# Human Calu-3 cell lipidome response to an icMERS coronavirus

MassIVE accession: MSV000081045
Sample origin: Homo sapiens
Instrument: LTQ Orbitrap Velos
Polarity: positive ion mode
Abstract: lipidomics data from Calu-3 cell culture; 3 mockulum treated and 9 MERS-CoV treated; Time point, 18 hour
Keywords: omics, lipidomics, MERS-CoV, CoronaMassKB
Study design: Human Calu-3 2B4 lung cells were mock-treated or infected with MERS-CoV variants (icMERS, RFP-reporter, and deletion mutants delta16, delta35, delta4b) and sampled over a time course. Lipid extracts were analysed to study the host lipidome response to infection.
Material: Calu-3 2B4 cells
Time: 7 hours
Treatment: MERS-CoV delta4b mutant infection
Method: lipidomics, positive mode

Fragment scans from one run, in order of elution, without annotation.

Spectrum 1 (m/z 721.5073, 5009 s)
184.0153  830
595.1799  216
647.4618  243
661.5966  720
663.3383  546
689.7252  218
702.7524  210
703.7328  1000
704.7656  458
705.5927  249

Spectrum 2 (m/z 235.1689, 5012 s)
139.0331  48
175.1894  173
176.0507  45
177.1216  42
179.0584  157
189.0494  58
192.9351  1000
193.9980  71
217.1135  415

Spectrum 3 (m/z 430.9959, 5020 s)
98.9839  1000
104.9920  273
208.9529  459
210.9499  183
311.2952  102
320.9184  76
343.0181  48

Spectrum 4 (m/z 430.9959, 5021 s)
311.2921  223
318.9320  406
320.9861  1000
343.0443  182
349.0378  202
371.1804  179
373.1422  231
388.0543  86
412.4451  101
413.3893  282

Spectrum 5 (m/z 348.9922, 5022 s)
123.0291  493
141.0890  476
157.8624  462
252.9163  621
288.9817  1000
324.1211  593
329.1150  538

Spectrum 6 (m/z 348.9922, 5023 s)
104.9199  120
227.1499  104
267.0584  147
289.2304  448
291.2387  218
305.2968  131
308.1374  104
330.3517  154
331.3583  1000
332.3367  164

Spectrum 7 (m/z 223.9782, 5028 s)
110.0970  506
147.9125  185
163.9962  565
178.0951  265
181.1140  180
182.1552  820
183.0144  361
196.0832  182
206.1254  1000
207.0785  412

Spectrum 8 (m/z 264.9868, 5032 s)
221.9927  50
222.9769  1000
223.9782  750
224.9789  229
264.9870  787

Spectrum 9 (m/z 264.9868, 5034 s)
109.0929  74
121.1532  60
149.0979  100
165.0667  55
177.1095  78
191.2456  62
205.1361  121
237.1744  80
247.2252  1000
248.2346  109

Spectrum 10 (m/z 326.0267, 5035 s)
182.1116  52
183.1456  57
251.0320  69
265.0553  52
266.0167  1000
267.1312  802
291.2248  66
307.3393  108
308.3797  394
309.2797  178

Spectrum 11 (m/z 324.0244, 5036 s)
180.0384  83
181.0045  87
263.9062  814
265.0175  1000
266.0841  199
267.1029  118
282.1758  137
305.2831  183
306.2362  758
307.0983  392

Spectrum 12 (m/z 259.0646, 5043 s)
157.0215  107
173.9703  95
185.0704  105
199.2175  326
200.9600  113
216.2096  238
217.1291  1000
231.2418  127
241.1436  491
242.2044  190

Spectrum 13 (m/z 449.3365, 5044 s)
141.0262  246
142.1186  172
289.1375  115
290.1351  238
291.1834  182
309.2702  163
389.0164  139
391.2174  155
431.3931  1000
432.2716  152

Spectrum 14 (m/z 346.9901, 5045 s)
145.0213  108
186.9948  112
203.1472  176
206.9016  223
259.2280  185
265.0776  128
279.1855  147
287.0527  201
305.0757  189
329.3640  1000

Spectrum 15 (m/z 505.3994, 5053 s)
423.1350  160
445.3349  239
446.1617  81
447.2406  216
463.3253  99
469.4738  95
487.3371  1000
488.5126  187
496.9007  401
497.5039  101

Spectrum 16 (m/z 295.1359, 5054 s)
109.1010  511
123.0803  420
138.0003  656
178.9726  648
179.0276  835
207.0993  1000
237.0587  737

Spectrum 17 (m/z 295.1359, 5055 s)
178.9972  159
207.1459  98
221.0039  79
235.2054  282
237.1078  92
249.2290  137
253.1435  82
259.1878  81
277.1508  1000
278.1341  76

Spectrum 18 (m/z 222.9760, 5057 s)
163.1331  181
164.0819  122
165.1283  134
166.2008  122
177.1818  249
181.0769  169
182.0423  290
205.1867  1000
206.0156  156
207.0766  138

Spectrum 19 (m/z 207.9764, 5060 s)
100.8940  13
101.9480  11
148.1103  14
165.1340  11
166.0865  47
190.1209  21
207.9760  1000

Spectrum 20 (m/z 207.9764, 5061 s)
122.9940  124
138.0083  257
151.0496  284
152.0869  228
165.0009  441
166.0673  238
166.9686  136
180.2208  780
190.0725  1000
191.0570  466

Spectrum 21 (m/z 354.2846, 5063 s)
103.0396  1000
164.1184  53
175.0960  669
267.0475  116
285.1172  58
294.3456  73
296.2805  58
318.3896  79
336.2850  364
337.2711  542

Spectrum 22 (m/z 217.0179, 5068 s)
109.0315  104
129.9326  71
155.0332  462
157.0303  869
157.9688  125
161.0935  164
161.9887  75
173.0890  998
175.1009  298
199.0516  1000

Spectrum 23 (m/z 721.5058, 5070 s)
184.0526  221
521.5792  216
533.4320  317
637.3886  474
639.3466  280
661.5208  964
663.3009  221
702.8773  278
703.6984  1000
704.6224  742

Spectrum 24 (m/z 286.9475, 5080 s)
104.9920  1000
177.0675  392

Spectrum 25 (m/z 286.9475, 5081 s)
104.9986  1000
176.9881  87
183.2223  140
199.2364  90
205.0460  108
227.1744  182
228.9975  291
245.0414  160
269.2747  370
270.1999  157

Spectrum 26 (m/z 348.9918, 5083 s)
94.0219  389
97.0605  415
104.8521  410
106.1158  451
116.8951  400
149.9888  478
159.2081  407
184.9863  688
195.0018  375
288.9834  1000

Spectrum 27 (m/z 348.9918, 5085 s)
195.1749  215
266.9402  244
289.2421  351
291.1738  431
303.3255  192
307.2018  299
313.3704  288
331.2211  1000
332.1394  213
339.9256  173

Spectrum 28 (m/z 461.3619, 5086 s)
85.0944  302
99.0322  366
140.9879  494
154.9998  736
289.1002  1000
303.2376  741
307.1827  440
321.2129  285
443.4031  666
444.3738  443

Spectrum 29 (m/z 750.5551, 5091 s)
364.3524  951
387.3157  915
390.3987  724
392.3029  430
690.3085  436
691.4533  292
692.6962  338
707.5396  1000
732.4976  784
733.5785  484

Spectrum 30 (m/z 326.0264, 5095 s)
244.1877  40
251.1359  51
265.9859  1000
267.0314  453
268.2154  54
307.3298  103
308.2436  399
309.2134  121
